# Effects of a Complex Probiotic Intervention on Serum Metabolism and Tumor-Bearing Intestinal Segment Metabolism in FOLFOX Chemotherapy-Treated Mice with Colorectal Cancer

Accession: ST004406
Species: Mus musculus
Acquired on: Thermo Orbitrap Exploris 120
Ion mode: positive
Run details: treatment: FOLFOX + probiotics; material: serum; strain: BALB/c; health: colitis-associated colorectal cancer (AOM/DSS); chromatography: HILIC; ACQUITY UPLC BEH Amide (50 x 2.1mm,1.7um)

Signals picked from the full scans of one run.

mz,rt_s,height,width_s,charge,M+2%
174.079,167,7.1e4,4,-,-
82.053,167,6.6e4,7,-,-
74.096,168,1.0e6,13,-,-
160.037,168,8.5e5,3,-,-
176.011,168,4.7e5,2,-,-
199.001,168,4.0e5,13,-,-
70.065,168,3.6e5,11,-,-
239.100,168,3.1e5,3,-,-
180.049,168,2.9e5,5,-,-
180.978,168,2.7e5,8,-,-
199.999,168,2.4e5,21,-,-
477.214,168,2.1e5,4,-,-
112.087,168,2.0e5,8,-,-
115.087,168,1.5e5,9,-,-
184.003,168,1.4e5,11,-,-
245.113,168,1.3e5,3,-,-
128.082,168,1.2e5,18,-,-
87.055,168,1.2e5,8,-,-
166.051,168,1.1e5,11,-,-
85.076,168,1.1e5,11,-,-
141.139,168,9.7e4,11,-,-
100.112,168,8.5e4,8,-,-
349.073,168,8.5e4,5,-,-
143.995,168,7.5e4,11,-,-
175.086,168,7.4e4,6,-,-
202.180,168,6.8e4,11,-,-
140.002,169,3.1e6,13,1,-
165.051,169,1.1e6,13,-,-
158.012,169,9.6e5,13,-,-
98.975,169,5.5e5,14,-,-
203.053,169,3.9e5,4,-,-
142.035,169,3.8e5,13,-,-
200.023,169,3.7e5,11,-,-
110.071,169,3.5e5,11,-,-
279.039,169,3.0e5,4,-,-
124.024,169,2.6e5,13,-,-
286.090,169,2.2e5,7,-,-
116.986,169,1.7e5,12,-,-
81.045,169,1.7e5,15,-,-
158.972,169,1.2e5,22,-,-
263.061,169,9.9e4,4,-,-
158.996,169,9.6e4,7,-,-
282.014,169,9.3e4,4,-,-
204.123,169,6.8e4,8,-,-
181.028,169,1.5e6,13,1,-
212.114,169,5.5e5,4,-,-
318.059,169,4.0e5,7,-,-
359.125,169,3.6e5,6,-,-
375.099,169,3.5e5,7,1,-
263.074,169,3.4e5,5,-,-
242.114,169,3.1e5,4,-,-
97.076,169,2.9e5,18,-,-
302.064,169,2.3e5,8,1,50
245.150,169,2.3e5,4,-,-
165.066,169,2.2e5,11,-,-
302.085,169,2.1e5,7,-,-
278.077,169,2.0e5,3,-,-
446.136,169,1.8e5,6,-,-
117.102,169,1.8e5,5,-,-
116.082,169,1.8e5,6,-,-
402.098,169,1.7e5,6,-,-
363.090,169,1.2e5,8,-,-
379.064,169,1.1e5,8,-,-
134.117,169,1.1e5,3,-,-
197.140,169,1.0e5,6,-,-
365.047,169,7.9e4,4,-,-
725.557,169,7.8e4,11,-,-
420.091,169,7.4e4,8,-,-
238.191,169,7.1e4,8,-,-
216.134,169,6.9e4,6,-,-
137.107,169,6.6e4,8,-,-
175.119,170,2.5e6,9,1,-
133.032,170,2.5e6,4,-,-
275.089,170,2.2e6,3,-,-
283.069,170,1.0e6,8,-,-
267.095,170,1.0e6,7,1,-
89.035,170,9.7e5,11,-,-
127.098,170,8.4e5,8,1,15
83.060,170,6.6e5,11,-,-
114.066,170,5.5e5,12,-,-
122.081,170,3.6e5,11,-,-
102.037,170,2.5e5,4,-,-
103.087,170,2.2e5,4,-,-
98.071,170,1.8e5,18,-,-
126.066,170,1.7e5,11,-,-
136.062,170,1.6e5,17,-,-
277.087,170,1.6e5,2,-,-
200.997,170,1.5e5,13,-,-
112.062,170,1.4e5,9,-,-
163.050,170,1.3e5,13,-,-
386.288,170,1.3e5,4,-,-
126.055,170,1.2e5,21,-,-
104.992,170,9.8e4,10,-,-
171.113,170,9.5e4,6,-,-
320.153,170,9.2e4,6,-,-
88.087,170,9.2e4,8,-,-
184.045,170,8.8e4,9,-,-
112.050,170,8.6e4,10,-,-
145.097,170,8.5e4,5,-,-
188.176,170,6.8e4,7,-,-
428.301,171,2.4e6,3,-,-
104.053,171,1.1e6,4,-,-
147.113,171,5.9e5,4,-,-
101.071,171,4.6e5,12,-,-
256.094,171,3.8e5,4,1,-
144.982,171,3.0e5,13,-,-
221.092,171,2.2e5,5,-,-
102.055,171,2.0e5,6,-,-
148.043,171,1.9e5,3,-,-
146.980,171,1.5e5,13,-,-
142.086,171,1.1e5,8,-,-
189.160,171,8.8e4,7,-,-
246.133,171,1.3e6,3,-,-
217.118,171,8.8e5,3,-,-
148.097,171,8.2e5,3,-,-
288.983,171,5.4e5,7,-,-
156.077,171,3.7e5,7,-,-
246.022,171,3.4e5,7,-,-
189.018,171,2.6e5,7,-,-
184.073,171,2.3e5,3,-,-
650.117,171,1.7e5,3,-,-
497.343,171,1.4e5,5,-,-
593.539,171,1.2e5,6,-,-
703.575,172,3.0e6,4,1,19
523.049,172,1.5e6,6,1,19
413.997,172,1.3e6,7,-,-
758.569,172,8.4e5,5,-,-
786.601,172,7.2e5,5,1,-
270.010,172,4.9e5,4,-,-
524.371,172,4.5e5,5,1,-
396.023,172,4.4e5,4,-,-
731.607,172,4.2e5,4,1,-
813.680,172,4.0e5,4,1,-
770.070,172,3.7e5,3,-,-
223.006,172,3.5e5,7,-,-
395.525,172,3.1e5,4,1,-
806.569,172,3.0e5,4,-,-
525.102,172,2.9e5,3,-,-
507.146,172,2.8e5,4,-,-
257.116,172,2.8e5,4,-,-
761.591,172,2.8e5,5,-,-
457.532,172,2.7e5,4,-,-
700.077,172,2.5e5,3,-,-
520.039,172,2.4e5,4,1,-
632.161,172,1.8e5,4,-,-
575.559,172,1.7e5,3,-,-
757.174,172,1.5e5,3,-,-
218.092,172,1.5e5,12,-,-
314.033,172,1.3e5,5,-,-
916.060,172,1.2e5,5,-,-
734.570,172,1.1e5,8,-,-
181.979,172,1.0e5,6,-,-
688.588,173,3.4e6,3,1,16
148.004,173,3.2e6,3,-,-
127.021,173,2.6e6,4,-,-
822.116,173,2.2e6,3,1,26
773.077,173,2.2e6,5,1,31
884.623,173,2.0e6,3,1,28
518.093,173,1.9e6,3,-,-
893.136,173,1.9e6,3,1,33
813.603,173,1.8e6,3,1,25
947.131,173,1.8e6,3,1,36
768.623,173,1.6e6,3,2,-
1001.125,173,1.5e6,3,1,37
1009.638,173,1.5e6,3,2,-
759.609,173,1.4e6,3,-,-
395.025,173,1.4e6,4,-,-
697.602,173,1.3e6,3,1,-
630.074,173,1.3e6,3,-,-
127.019,173,1.2e6,3,-,-
689.089,173,1.2e6,3,1,-
830.629,173,1.2e6,3,1,-
398.033,173,1.1e6,5,-,-
143.048,173,1.1e6,3,-,-
822.617,173,1.1e6,3,1,-
955.644,173,1.0e6,3,1,-
1080.659,173,1.0e6,3,1,-
885.124,173,1.0e6,3,2,-
634.594,173,9.4e5,3,1,-
814.104,173,8.8e5,3,2,-
947.632,173,8.3e5,3,2,-
163.978,173,8.3e5,4,-,-
539.022,173,8.0e5,5,1,24
876.610,173,7.0e5,3,-,-
1073.144,173,7.0e5,3,-,-
877.609,173,7.0e5,3,-,-
699.576,173,6.8e5,3,1,21
505.058,173,6.7e5,3,-,-
938.616,173,6.6e5,3,2,-
648.063,173,6.5e5,5,1,19
1072.145,173,6.4e5,3,-,-
760.109,173,6.4e5,3,1,-
97.346,173,6.1e5,3,-,-
167.048,173,6.1e5,4,-,-
387.036,173,6.0e5,4,2,-
83.455,173,5.6e5,3,-,-
707.564,173,5.3e5,3,-,-
751.596,173,5.1e5,3,-,-
1023.103,173,5.1e5,5,1,47
1081.160,173,5.1e5,3,2,-
